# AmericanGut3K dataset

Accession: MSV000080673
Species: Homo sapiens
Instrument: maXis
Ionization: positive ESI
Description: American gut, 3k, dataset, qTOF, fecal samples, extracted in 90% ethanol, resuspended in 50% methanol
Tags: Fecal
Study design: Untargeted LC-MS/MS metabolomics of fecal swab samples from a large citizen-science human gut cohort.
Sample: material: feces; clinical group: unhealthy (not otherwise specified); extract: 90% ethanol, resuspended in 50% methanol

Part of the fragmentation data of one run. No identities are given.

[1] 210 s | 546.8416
Product m/z	relative abundance
133.0862	1.000
89.0577	0.658
545.2884	0.500
177.1123	0.498
221.1433	0.256
144.0792	0.215
232.1324	0.174
199.1281	0.152
166.0890	0.127
546.8356	0.121
265.1656	0.120
254.1447	0.116
188.1013	0.116
309.1977	0.091
516.2935	0.084
87.0424	0.072
155.0964	0.072
320.1876	0.067
353.2193	0.065
210.1173	0.060
397.2353	0.057
243.1503	0.055

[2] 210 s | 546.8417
Product m/z	relative abundance
133.0853	1.000
89.0585	0.740
177.1102	0.670
545.2897	0.438
166.0907	0.404
243.1512	0.305
221.1416	0.277
144.0757	0.259
210.1153	0.219
199.1261	0.212
232.1300	0.198
254.1441	0.179
546.8444	0.149
188.1032	0.102
102.0656	0.101
134.0875	0.101
538.3313	0.089
155.1004	0.082
397.2407	0.080
131.0674	0.079
178.1173	0.069
164.1031	0.062

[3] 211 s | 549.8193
Product m/z	relative abundance
133.0847	1.000
89.0580	0.747
177.1113	0.443
221.1373	0.409
210.1145	0.332
166.0923	0.325
144.0778	0.269
188.1025	0.267
178.1120	0.176
232.1286	0.155
243.1484	0.126
117.0892	0.122
265.1636	0.106
179.1217	0.093
87.0421	0.085
125.1042	0.082
287.1502	0.082
542.2805	0.081
155.0991	0.079
103.0354	0.076
506.3188	0.076
175.0960	0.072

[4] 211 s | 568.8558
Product m/z	relative abundance
133.0851	1.000
89.0578	0.924
567.3005	0.617
177.1117	0.541
188.1034	0.289
210.1164	0.257
221.1375	0.219
144.0752	0.184
232.1270	0.179
166.0882	0.173
254.1438	0.140
199.1253	0.122
131.0672	0.087
567.2539	0.071
265.1603	0.069
243.1503	0.068
560.8430	0.068
124.0786	0.067
276.1619	0.066
568.8546	0.065
117.0897	0.064
134.0889	0.064

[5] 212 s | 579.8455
Product m/z	relative abundance
579.8442	1.000
571.3342	0.861
133.0848	0.583
89.0579	0.425
568.8527	0.347
177.1111	0.325
571.8300	0.291
569.3542	0.263
144.0779	0.225
188.1043	0.164
572.3410	0.146
577.3727	0.145
117.0894	0.129
578.2964	0.122
577.8676	0.121
210.1180	0.112
87.0411	0.111
166.0926	0.110
199.1257	0.110
265.1623	0.108
221.1378	0.102
232.1261	0.098

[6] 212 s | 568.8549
Product m/z	relative abundance
89.0583	1.000
133.0852	0.790
177.1122	0.479
567.2990	0.290
188.1046	0.226
166.0908	0.195
199.1271	0.169
221.1354	0.164
210.1168	0.161
232.1311	0.157
243.1510	0.140
87.0416	0.127
265.1674	0.126
134.0880	0.099
144.0789	0.070
146.0928	0.068
254.1409	0.068
243.1219	0.064
230.1590	0.063
130.0321	0.061
309.1981	0.061
397.2391	0.061

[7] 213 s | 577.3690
Product m/z	relative abundance
133.0866	1.000
571.3362	0.944
89.0581	0.662
568.8598	0.603
221.1390	0.423
577.3687	0.394
569.3585	0.377
276.1599	0.315
571.8359	0.299
166.0902	0.296
254.1414	0.273
177.1148	0.253
243.1476	0.197
574.7924	0.186
103.0397	0.152
222.1444	0.141
575.3198	0.132
575.8016	0.132
462.0407	0.124
241.1378	0.110
280.3186	0.110
497.9018	0.110

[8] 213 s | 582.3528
Product m/z	relative abundance
133.0848	1.000
177.1127	0.989
89.0575	0.830
221.1380	0.258
571.8347	0.209
199.1264	0.199
579.8517	0.195
243.1532	0.191
265.1665	0.166
134.0866	0.147
571.3414	0.146
155.0973	0.128
580.3405	0.127
579.3173	0.116
579.8179	0.102
146.0968	0.091
188.1060	0.086
254.1452	0.084
575.8447	0.083
166.0891	0.081
131.0703	0.077
580.8466	0.075

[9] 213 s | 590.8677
Product m/z	relative abundance
89.0580	1.000
133.0854	0.920
589.3078	0.558
177.1113	0.520
221.1369	0.362
254.1451	0.235
210.1188	0.184
265.1690	0.151
232.1294	0.144
188.1081	0.130
243.1524	0.122
309.1929	0.114
117.0886	0.108
175.0968	0.100
144.0759	0.099
155.0966	0.093
166.0898	0.093
178.1186	0.088
199.1261	0.086
111.0719	0.080
461.2519	0.080
252.1711	0.064

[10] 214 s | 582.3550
Product m/z	relative abundance
133.0853	1.000
177.1126	0.801
89.0576	0.630
221.1402	0.483
199.1269	0.284
243.1538	0.244
155.0984	0.216
102.0661	0.120
80.0535	0.116
131.0688	0.113
580.3390	0.107
124.0794	0.107
178.1154	0.103
265.1634	0.099
579.8491	0.099
134.0901	0.086
166.0894	0.080
168.1067	0.068
571.8256	0.068
327.2012	0.061
309.1909	0.057
87.0425	0.051

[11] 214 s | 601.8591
Product m/z	relative abundance
601.8608	1.000
133.0877	0.810
89.0582	0.782
593.3439	0.605
593.8610	0.319
144.0781	0.306
590.8736	0.304
221.1388	0.278
166.0892	0.276
177.1126	0.240
188.0981	0.233
594.3499	0.188
591.3667	0.182
276.1578	0.142
298.1669	0.139
320.1826	0.131
232.1311	0.102
599.3801	0.101
199.1232	0.091
599.8831	0.091
594.8478	0.086
353.2125	0.081

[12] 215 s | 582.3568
Product m/z	relative abundance
133.0850	1.000
89.0585	0.776
177.1124	0.660
199.1278	0.313
221.1391	0.265
243.1507	0.228
155.0982	0.180
582.3531	0.149
102.0694	0.140
124.0798	0.123
80.0531	0.120
265.1660	0.117
309.1900	0.107
134.0876	0.083
210.1180	0.078
90.0633	0.049
254.1421	0.046
529.3122	0.046
222.1425	0.043
560.3530	0.043
295.6917	0.043
364.6845	0.041

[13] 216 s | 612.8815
Product m/z	relative abundance
133.0842	1.000
611.3186	0.785
89.0590	0.652
177.1113	0.556
221.1394	0.272
604.3713	0.227
254.1432	0.220
210.1192	0.201
199.1286	0.192
155.0983	0.184
144.0779	0.175
612.8839	0.158
117.0893	0.123
317.7059	0.113
222.1400	0.106
361.7310	0.106
604.8693	0.106
276.1535	0.101
195.1223	0.090
593.3329	0.090
178.1197	0.085
232.1128	0.085

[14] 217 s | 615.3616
Product m/z	relative abundance
89.0578	1.000
133.0847	0.617
177.1111	0.507
210.1127	0.361
612.3171	0.256
166.0926	0.232
221.1405	0.218
124.0818	0.208
134.0859	0.201
178.1169	0.182
188.1017	0.179
155.1044	0.175
117.0912	0.160
265.1686	0.156
199.1274	0.139
232.1349	0.139
613.3898	0.129
472.7148	0.120
252.1775	0.115
331.2039	0.110
254.1403	0.105
583.7928	0.105

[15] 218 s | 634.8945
Product m/z	relative abundance
133.0840	1.000
633.3358	0.940
89.0570	0.909
177.1122	0.356
87.0422	0.235
232.1311	0.233
188.1031	0.231
221.1324	0.227
199.1262	0.203
276.1591	0.203
634.9002	0.201
144.0761	0.163
210.1154	0.157
296.1914	0.131
353.2140	0.103
131.0689	0.101
252.1631	0.083
374.7409	0.083
223.1336	0.081
230.1555	0.081
631.8532	0.081
342.6997	0.078

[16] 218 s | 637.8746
Product m/z	relative abundance
133.0850	1.000
89.0585	0.828
177.1139	0.522
221.1364	0.271
265.1651	0.239
199.1224	0.192
634.9014	0.189
155.0997	0.161
637.8837	0.142
254.1441	0.139
134.0921	0.132
188.1044	0.129
295.6988	0.097
274.1787	0.095
144.0747	0.086
298.6771	0.086
353.2194	0.084
397.2529	0.082
210.1212	0.079
612.8838	0.076
166.0928	0.073
232.1290	0.073

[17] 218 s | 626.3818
Product m/z	relative abundance
623.0312	1.000
133.0846	0.369
221.1370	0.204
89.0583	0.193
177.1120	0.182
624.0333	0.168
87.0417	0.067
155.0971	0.065
243.1539	0.065
199.1257	0.058
622.0267	0.052
623.8695	0.052

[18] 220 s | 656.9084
Product m/z	relative abundance
133.0858	1.000
89.0579	0.927
655.3486	0.731
221.1382	0.382
177.1107	0.320
287.1817	0.188
653.3702	0.188
649.3965	0.175
479.2296	0.151
254.1449	0.142
131.0678	0.132
178.1186	0.132
90.0607	0.129
87.0405	0.116
362.9210	0.113
276.1511	0.110
283.1679	0.108
496.3109	0.105
612.3251	0.099
225.9597	0.097
265.1041	0.097
525.3084	0.094

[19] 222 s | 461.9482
Product m/z	relative abundance
133.0852	1.000
89.0579	0.750
177.1127	0.623
124.0806	0.263
155.0981	0.224
221.1410	0.194
146.0934	0.145
166.0894	0.145
80.0533	0.138
102.0661	0.126
144.0767	0.116
243.1547	0.102
199.1220	0.102
265.1624	0.090
134.0889	0.090
459.2858	0.076
164.1025	0.067
87.0448	0.061
254.1451	0.058
210.1179	0.054
188.0999	0.046
381.1833	0.041

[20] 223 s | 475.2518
Product m/z	relative abundance
475.2529	1.000
133.0846	0.305
89.0591	0.256
144.0738	0.104
276.1573	0.087
199.1236	0.086
177.1107	0.083
124.0805	0.070
155.0963	0.065
221.1386	0.064
166.0881	0.062
210.1163	0.059
188.1060	0.056
102.0639	0.053
309.1861	0.050
168.1075	0.044
356.1138	0.043
473.2262	0.043
232.1338	0.038
233.0686	0.038
243.1463	0.038
472.2245	0.038

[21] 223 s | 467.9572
Product m/z	relative abundance
133.0848	1.000
177.1131	0.550
215.1325	0.372
188.1043	0.327
89.0603	0.319
124.0797	0.296
166.0903	0.284
80.0532	0.244
221.1367	0.229
144.0784	0.188
435.2630	0.161
199.1242	0.158
210.1114	0.128
453.2656	0.118
353.2150	0.116
87.0409	0.108
232.1359	0.108
179.1212	0.098
175.0991	0.095
155.0948	0.093
141.9574	0.088
280.1722	0.088

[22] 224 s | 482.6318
Product m/z	relative abundance
133.0851	1.000
89.0574	0.720
177.1109	0.686
155.0981	0.302
144.0775	0.300
188.1033	0.295
221.1380	0.178
124.0812	0.148
102.0675	0.141
80.0546	0.139
166.0950	0.114
232.1382	0.112
210.1119	0.100
90.0616	0.094
199.1215	0.092
99.9866	0.080
191.0982	0.080
435.4534	0.070
87.0460	0.066
453.6758	0.066
265.1632	0.064
178.1107	0.061

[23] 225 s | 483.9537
Product m/z	relative abundance
133.0848	1.000
89.0583	0.569
177.1120	0.435
124.0807	0.433
102.0670	0.326
146.0921	0.267
155.0938	0.205
144.0785	0.175
87.0421	0.141
166.0840	0.134
254.1419	0.134
232.1327	0.119
188.1030	0.117
215.1245	0.117
481.9219	0.111
235.1279	0.107
80.0524	0.102
386.1839	0.098
113.0584	0.092
451.0907	0.092
151.0648	0.090
171.1056	0.087

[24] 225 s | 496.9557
Product m/z	relative abundance
177.1127	1.000
89.0576	0.967
133.0848	0.840
215.1267	0.532
155.1010	0.348
188.1058	0.237
254.1443	0.221
210.1160	0.184
479.2826	0.178
103.0396	0.166
221.1422	0.161
144.0765	0.160
166.0922	0.160
232.1278	0.155
175.0937	0.149
146.0931	0.137
161.1185	0.133
134.0882	0.125
276.1606	0.123
480.2872	0.115
265.1731	0.112
490.9827	0.112

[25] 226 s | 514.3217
Product m/z	relative abundance
215.1270	1.000
133.0841	0.718
514.3231	0.612
166.0920	0.581
89.0582	0.575
177.1132	0.525
144.0769	0.511
497.3014	0.478
479.2891	0.467
511.6075	0.419
188.1042	0.296
216.1287	0.268
511.2789	0.221
303.1879	0.207
259.1528	0.179
155.0971	0.170
243.1490	0.162
481.2566	0.159
505.9427	0.154
232.1335	0.145
275.1465	0.145
353.2149	0.137

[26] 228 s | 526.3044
Product m/z	relative abundance
133.0843	1.000
89.0579	0.887
177.1100	0.809
144.0757	0.718
232.1296	0.665
166.0869	0.655
526.3028	0.361
102.0672	0.357
221.1378	0.357
188.1048	0.313
124.0815	0.298
215.1304	0.248
146.0920	0.241
276.1556	0.241
210.1104	0.188
277.0889	0.185
199.1339	0.163
243.1521	0.163
520.9614	0.163
212.1322	0.151
379.4074	0.125
214.1607	0.116

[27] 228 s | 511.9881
Product m/z	relative abundance
133.0847	1.000
177.1100	0.493
89.0571	0.471
215.1240	0.313
144.0787	0.275
155.0973	0.251
166.0895	0.234
146.0946	0.226
124.0823	0.223
221.1396	0.223
505.9712	0.215
188.1010	0.207
199.1266	0.207
222.1495	0.142
265.1651	0.139
210.1163	0.128
353.2107	0.125
502.8008	0.106
143.1032	0.098
174.0733	0.095
175.0925	0.095
314.1638	0.095

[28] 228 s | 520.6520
Product m/z	relative abundance
89.0588	1.000
133.0845	0.813
177.1126	0.666
155.0981	0.489
221.1379	0.293
199.1278	0.290
124.0800	0.256
146.0927	0.192
188.1016	0.151
243.1504	0.137
102.0653	0.122
178.1136	0.111
80.0550	0.104
166.0924	0.094
87.0414	0.085
265.1667	0.075
115.0738	0.074
131.0691	0.072
232.1331	0.069
117.0886	0.068
164.1046	0.063
222.1456	0.063

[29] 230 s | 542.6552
Product m/z	relative abundance
89.0580	1.000
133.0847	0.798
177.1130	0.524
166.0885	0.246
215.1305	0.242
146.0940	0.237
102.0655	0.211
87.0417	0.201
221.1376	0.190
164.1028	0.178
258.1484	0.147
188.1054	0.140
254.1418	0.135
265.1597	0.130
142.0760	0.128
155.0979	0.128
500.2356	0.123
144.0744	0.114
211.1033	0.102
113.0625	0.095
127.0192	0.092
131.0688	0.092

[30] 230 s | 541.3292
Product m/z	relative abundance
133.0876	1.000
89.0580	0.664
177.1116	0.447
199.1270	0.402
221.1364	0.316
178.1177	0.296
102.0664	0.288
215.1258	0.222
243.1514	0.219
233.0725	0.174
303.1778	0.165
87.0427	0.154
259.1517	0.154
541.3234	0.151
523.3351	0.145
80.0501	0.142
209.7616	0.142
155.0982	0.140
265.1700	0.137
232.1101	0.134
437.2350	0.131
277.1566	0.125

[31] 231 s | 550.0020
Product m/z	relative abundance
133.0849	1.000
177.1117	0.678
89.0587	0.562
199.1238	0.366
124.0829	0.295
221.1373	0.216
144.0780	0.187
146.0917	0.182
243.1467	0.177
155.0970	0.174
87.0419	0.170
134.0916	0.130
102.0673	0.128
547.3308	0.094
142.0888	0.089
219.1139	0.088
220.1103	0.073
525.2937	0.073
115.0810	0.071
385.2062	0.071
184.0976	0.067
353.2094	0.067

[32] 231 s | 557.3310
Product m/z	relative abundance
133.0838	1.000
89.0579	0.605
215.1275	0.392
177.1120	0.382
221.1349	0.336
188.1010	0.275
87.0408	0.267
243.1484	0.267
232.1313	0.183
555.3030	0.171
144.0781	0.160
235.7992	0.153
166.0943	0.142
124.0764	0.137
199.1236	0.127
549.9877	0.125
237.1384	0.117
239.1183	0.112
168.1154	0.107
223.1536	0.107
210.1207	0.102
225.7739	0.102

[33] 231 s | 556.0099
Product m/z	relative abundance
89.0582	1.000
133.0853	0.610
144.0775	0.374
177.1140	0.368
102.0664	0.258
215.1255	0.248
166.0917	0.196
210.1139	0.159
232.1309	0.153
146.0939	0.126
188.1012	0.124
243.1587	0.122
155.1014	0.112
124.0791	0.109
221.1421	0.105
199.1265	0.101
379.8796	0.095
87.0406	0.093
283.1789	0.087
409.1868	0.085
539.6165	0.079
252.1649	0.078

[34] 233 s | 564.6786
Product m/z	relative abundance
177.1121	1.000
133.0862	0.973
89.0569	0.527
221.1399	0.497
155.0993	0.487
199.1250	0.393
146.0968	0.233
188.1074	0.187
134.0896	0.177
87.0441	0.170
124.0800	0.167
447.1399	0.163
212.1308	0.127
102.0670	0.113
109.0554	0.113
80.0546	0.107
166.0863	0.107
222.1479	0.107
415.2478	0.107
467.1647	0.107
208.8299	0.103
113.0577	0.100

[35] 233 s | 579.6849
Product m/z	relative abundance
89.0567	1.000
177.1100	0.796
133.0837	0.644
221.1403	0.404
102.0662	0.362
124.0817	0.316
155.0982	0.313
243.1524	0.274
577.2830	0.263
190.1190	0.218
131.0680	0.203
146.0943	0.201
166.0898	0.184
168.1057	0.172
576.9792	0.164
117.0935	0.155
188.1053	0.153
144.0842	0.124
232.1278	0.119
265.1487	0.113
80.0532	0.110
263.1407	0.110

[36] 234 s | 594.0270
Product m/z	relative abundance
89.0577	1.000
133.0869	0.821
177.1108	0.560
124.0794	0.469
221.1397	0.408
102.0673	0.317
199.1235	0.288
178.1151	0.248
155.0991	0.237
80.0532	0.208
591.3172	0.203
208.1335	0.179
166.0898	0.163
592.3635	0.155
353.2304	0.152
243.1554	0.141
390.6931	0.131
300.2000	0.107
327.2138	0.107
265.1678	0.104
271.1763	0.099
233.1380	0.096

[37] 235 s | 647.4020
Product m/z	relative abundance
215.1262	1.000
115.0732	0.143
259.1542	0.101
647.4052	0.084
89.0585	0.076
133.0837	0.073
629.3618	0.073
221.1377	0.067
612.3681	0.067
631.3726	0.065
347.2066	0.064
173.0822	0.061
303.1881	0.061
510.6578	0.059
644.0005	0.058
644.6528	0.058
645.1586	0.058
224.1410	0.056
216.1291	0.051
433.2558	0.051
195.0943	0.050
398.8564	0.050

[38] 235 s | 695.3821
Product m/z	relative abundance
695.3837	1.000
693.4086	0.048
580.2811	0.037
692.3672	0.037
687.3256	0.034
168.1054	0.031
283.1778	0.028
440.0749	0.027
584.3413	0.027
177.1109	0.026
299.6740	0.026
555.3380	0.026
166.0922	0.025
691.4294	0.025
136.9217	0.025
290.1594	0.025
79.0518	0.024
276.1828	0.024
456.0682	0.024
517.5009	0.024
171.0359	0.023
481.3006	0.023

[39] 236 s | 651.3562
Product m/z	relative abundance
651.3630	1.000
133.0852	0.122
131.0665	0.114
365.2161	0.089
439.0872	0.087
601.1657	0.081
474.0139	0.077
590.9507	0.077
87.0451	0.067
171.0358	0.065
219.0297	0.065
254.1451	0.065
367.0499	0.063
611.0578	0.063
631.8513	0.061
493.2822	0.059
503.1642	0.059
588.3534	0.059
642.3244	0.059
103.0462	0.057
129.0698	0.057
393.0820	0.057

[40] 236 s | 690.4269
Product m/z	relative abundance
690.4302	1.000
215.1281	0.463
216.1307	0.294
133.0876	0.217
673.3896	0.203
259.1566	0.113
604.8408	0.101
87.0480	0.099
656.3979	0.095
347.2008	0.085
83.0484	0.083
303.1797	0.083
623.9761	0.074
304.1832	0.072
580.8547	0.072
679.8802	0.070
261.1255	0.068
179.0665	0.066
80.0524	0.064
125.0980	0.062
341.1513	0.062
370.9937	0.062

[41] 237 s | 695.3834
Product m/z	relative abundance
695.3834	1.000
507.2743	0.030
264.1669	0.029
177.1084	0.028
693.4304	0.028
133.0817	0.021
210.1236	0.020
674.7633	0.020
412.0218	0.019
232.1251	0.019
627.8008	0.019
691.4507	0.019
190.1132	0.018
693.3488	0.018
395.0854	0.017
482.3689	0.017
623.8356	0.017
122.0618	0.016
149.0103	0.016
298.1789	0.016
411.2309	0.016
265.1617	0.015

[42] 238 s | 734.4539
Product m/z	relative abundance
215.1272	1.000
734.4603	0.679
89.0586	0.143
259.1506	0.141
303.1783	0.116
241.1443	0.089
717.4260	0.089
197.1193	0.087
505.2229	0.083
177.1139	0.080
216.1348	0.080
479.2764	0.072
624.1535	0.071
391.2261	0.069
545.6746	0.067
117.0672	0.065
536.2477	0.062
401.8823	0.060
449.7444	0.060
406.4397	0.056
624.0580	0.056
265.1720	0.054

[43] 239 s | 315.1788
Product m/z	relative abundance
315.1778	1.000
229.1365	0.187
188.1059	0.145
299.1355	0.138
179.0645	0.135
273.8867	0.125
159.0705	0.121
150.9435	0.111
173.0749	0.107
224.1051	0.107
254.1191	0.097
296.1461	0.097
151.0050	0.090
269.0344	0.090
140.0470	0.086
135.0444	0.080
261.1295	0.080
289.1440	0.076
297.2039	0.073
230.1444	0.066
257.1241	0.062
206.9857	0.059

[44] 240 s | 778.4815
Product m/z	relative abundance
215.1280	1.000
778.4860	0.751
133.0864	0.206
259.1654	0.182
761.4652	0.146
89.0569	0.130
522.7191	0.127
197.1173	0.124
347.1880	0.124
519.8929	0.112
216.1240	0.109
610.9677	0.109
775.3817	0.109
80.0532	0.103
610.5995	0.097
121.0660	0.091
187.1110	0.091
311.9602	0.091
464.8121	0.088
303.1950	0.085
736.9610	0.085
743.4623	0.085

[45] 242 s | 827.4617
Product m/z	relative abundance
827.4653	1.000
215.1278	0.117
824.5212	0.048
825.4819	0.047
803.2581	0.045
456.9390	0.043
823.5347	0.042
779.2120	0.041
276.9770	0.039
316.1026	0.037
178.1188	0.036
181.0986	0.036
216.1330	0.036
620.1647	0.036
801.9298	0.036
457.2225	0.033
717.0012	0.032
734.3048	0.032
775.3815	0.031
148.0708	0.029
304.1865	0.029
483.2015	0.029

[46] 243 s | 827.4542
Product m/z	relative abundance
827.4604	1.000
824.4987	0.137
215.1295	0.109
346.2071	0.107
823.5104	0.086
823.4930	0.084
603.4445	0.080
171.1236	0.078
590.1423	0.072
480.5644	0.070
714.9137	0.068
764.5360	0.068
435.3047	0.066
769.9357	0.066
531.0984	0.064
659.1508	0.064
113.0599	0.061
200.1246	0.057
388.1811	0.057
357.2004	0.053
823.3674	0.051
404.8352	0.049

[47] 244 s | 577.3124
Product m/z	relative abundance
89.0586	1.000
177.1094	0.912
133.0836	0.692
221.1397	0.638
80.0529	0.583
200.1004	0.561
308.1670	0.484
544.3607	0.473
124.0821	0.462
235.8036	0.462
166.0876	0.451
225.0506	0.440
575.7541	0.440
519.1567	0.429
574.3486	0.429
182.1168	0.407
566.3541	0.407
373.2170	0.396
151.0796	0.374
166.0615	0.374
339.2089	0.374
561.7968	0.374

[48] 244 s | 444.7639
Product m/z	relative abundance
215.1301	1.000
207.8009	0.686
425.2999	0.663
175.1336	0.616
295.1625	0.523
233.0683	0.488
443.1966	0.407
357.0440	0.395
373.0930	0.395
428.2502	0.384
135.1126	0.372
383.1605	0.372
171.1003	0.326
177.1699	0.326
317.1679	0.326
408.2992	0.326
253.1361	0.302
273.2031	0.302
245.0313	0.291
403.2109	0.291
255.1415	0.279
117.0930	0.267

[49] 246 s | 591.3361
Product m/z	relative abundance
591.3405	1.000
133.0853	0.537
146.0914	0.467
102.0661	0.317
89.0580	0.307
177.1107	0.253
199.1333	0.230
256.1668	0.223
589.3297	0.160
252.1491	0.150
205.8617	0.147
206.7820	0.143
505.3280	0.143
589.2840	0.143
261.1184	0.133
461.9069	0.133
584.7098	0.133
463.2979	0.130
297.8665	0.127
444.7596	0.120
271.1508	0.117
413.1923	0.113

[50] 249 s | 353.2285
Product m/z	relative abundance
353.2294	1.000
351.2148	0.128
333.1537	0.087
251.0909	0.076
293.1309	0.074
233.1589	0.066
151.1058	0.061
175.1131	0.061
245.0765	0.054
350.1300	0.054
179.9846	0.052
334.1683	0.052
178.1141	0.050
288.0707	0.050
311.1678	0.050
125.9630	0.049
305.1238	0.049
335.2100	0.049
134.0914	0.047
259.1177	0.047
337.2243	0.047
207.0753	0.045

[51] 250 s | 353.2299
Product m/z	relative abundance
353.2282	1.000
338.0164	0.110
240.1740	0.102
288.2947	0.102
320.0233	0.096
241.0853	0.082
325.1620	0.082
89.0563	0.079
351.2179	0.079
291.1174	0.071
351.1520	0.071
338.1034	0.068
154.0139	0.065
228.0723	0.065
230.0326	0.065
284.2539	0.065
132.0862	0.059
233.1158	0.059
349.2749	0.059
283.0842	0.056
295.1080	0.056
135.0812	0.054

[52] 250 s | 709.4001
Product m/z	relative abundance
709.3999	1.000
426.1838	0.116
553.0898	0.110
671.1035	0.110
312.6660	0.104
142.0706	0.098
100.0810	0.092
228.9712	0.092
80.0575	0.087
131.0820	0.087
350.1242	0.087
357.0347	0.087
445.1618	0.084
178.9985	0.081
258.0063	0.078
295.1704	0.075
350.1838	0.075
449.4099	0.075
639.3568	0.075
229.1431	0.072
243.0525	0.072
124.0387	0.069

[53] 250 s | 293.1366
Product m/z	relative abundance
293.1367	1.000
241.9826	0.131
125.9613	0.109
266.0811	0.109
209.9351	0.097
215.1255	0.097
269.0981	0.094
151.1150	0.088
171.0992	0.088
281.1241	0.085
85.0675	0.082
229.1891	0.082
155.1435	0.079
107.0835	0.073
256.0292	0.073
157.1210	0.070
174.0676	0.070
249.2233	0.070
161.0606	0.067
171.0324	0.064
215.1664	0.064
191.0637	0.061

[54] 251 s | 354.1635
Product m/z	relative abundance
354.1640	1.000
293.1387	0.798
151.1109	0.647
233.1117	0.504
145.1003	0.403
121.0328	0.345
173.0924	0.328
176.1217	0.319
211.1309	0.311
207.1377	0.302
294.1418	0.302
295.1505	0.277
245.1755	0.260
182.1085	0.252
259.9845	0.252
235.1306	0.244
142.0772	0.235
296.1978	0.235
83.0056	0.219
95.0768	0.219
107.0809	0.219
172.0844	0.210

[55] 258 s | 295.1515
Product m/z	relative abundance
295.1525	1.000
235.1317	0.155
153.1259	0.097
135.1156	0.051
293.1355	0.043
234.1511	0.032
293.1005	0.031
274.1225	0.030
211.0429	0.029
283.1503	0.029
267.0053	0.028
291.0702	0.028
207.0753	0.027
213.1664	0.025
212.0039	0.024
179.1042	0.023
237.1036	0.023
276.2033	0.022
236.1291	0.021
238.1100	0.020
278.2098	0.020
284.9220	0.018

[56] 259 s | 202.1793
Product m/z	relative abundance
202.1828	1.000
174.1891	0.313
184.1676	0.168
130.9429	0.099
113.9825	0.074
187.9640	0.063
165.1535	0.058
107.0656	0.044

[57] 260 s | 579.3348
Product m/z	relative abundance
579.3361	1.000
102.0699	0.102
476.9895	0.067
576.3950	0.062
571.2659	0.057
196.0844	0.056
508.7981	0.056
468.0890	0.054
508.2493	0.054
155.0957	0.051
163.0840	0.051
288.9493	0.051
137.1076	0.050
192.0478	0.050
568.8338	0.048
133.0857	0.045
173.9797	0.045
333.9388	0.045
417.0787	0.045
87.0421	0.043
199.1246	0.043
495.2363	0.043

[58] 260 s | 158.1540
Product m/z	relative abundance
158.1548	1.000
102.0905	0.256
115.9537	0.152
106.9871	0.088
117.9245	0.076
146.9618	0.076
124.9992	0.070
74.9216	0.049

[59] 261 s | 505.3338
Product m/z	relative abundance
505.3332	1.000
502.2951	0.124
503.2971	0.088
89.0577	0.045
171.1178	0.039
484.2915	0.037
130.0760	0.022
133.0850	0.022
503.2402	0.022
99.9878	0.018
177.1104	0.018
199.1284	0.017
448.6966	0.017
143.0907	0.016
502.2240	0.016
489.8304	0.015
262.1621	0.015
362.1012	0.014
259.1590	0.013
223.0854	0.013
327.2041	0.013
468.2805	0.013

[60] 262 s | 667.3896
Product m/z	relative abundance
667.3893	1.000
624.2787	0.070
485.2392	0.065
622.0188	0.065
265.1672	0.062
531.3048	0.062
665.3892	0.057
567.3061	0.053
386.2285	0.050
391.1193	0.050
501.6997	0.046
639.8301	0.046
156.9894	0.045
317.8707	0.045
518.0410	0.045
610.9327	0.045
664.3599	0.045
84.9611	0.041
149.0211	0.041
195.9786	0.041
419.2164	0.041
474.0377	0.041

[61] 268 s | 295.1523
Product m/z	relative abundance
295.1521	1.000
126.1044	0.092
237.1431	0.084
235.1319	0.082
111.1175	0.077
275.2010	0.074
277.0140	0.072
277.2253	0.066
213.0054	0.064
276.1961	0.061
123.0612	0.059
135.1150	0.059
195.0080	0.056
191.1084	0.054
235.0451	0.054
282.1535	0.054
285.0045	0.054
193.1151	0.051

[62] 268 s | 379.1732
Product m/z	relative abundance
379.1733	1.000
361.2878	0.251
319.1488	0.174
111.0797	0.099
109.0637	0.094
159.1136	0.089
259.1341	0.085
163.1458	0.077
246.1954	0.075
281.1539	0.073
246.1479	0.070
337.9789	0.070
187.0263	0.068
177.1157	0.066
85.0598	0.061
333.0641	0.061
337.1664	0.059
97.0617	0.056
175.1048	0.056
199.0841	0.052
338.1782	0.052
281.0772	0.049

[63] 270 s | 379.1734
Product m/z	relative abundance
379.1690	1.000
319.1541	0.103
227.1982	0.101
361.2845	0.086
240.1664	0.077
159.1241	0.075
89.0622	0.070
121.1001	0.066
274.8968	0.056
177.1125	0.054
199.1119	0.054
277.1006	0.054
186.9583	0.052
82.0699	0.049
97.0636	0.049
197.9848	0.049
301.1647	0.049
91.0561	0.047
163.0725	0.047
209.1281	0.047
259.0998	0.045
333.1602	0.045
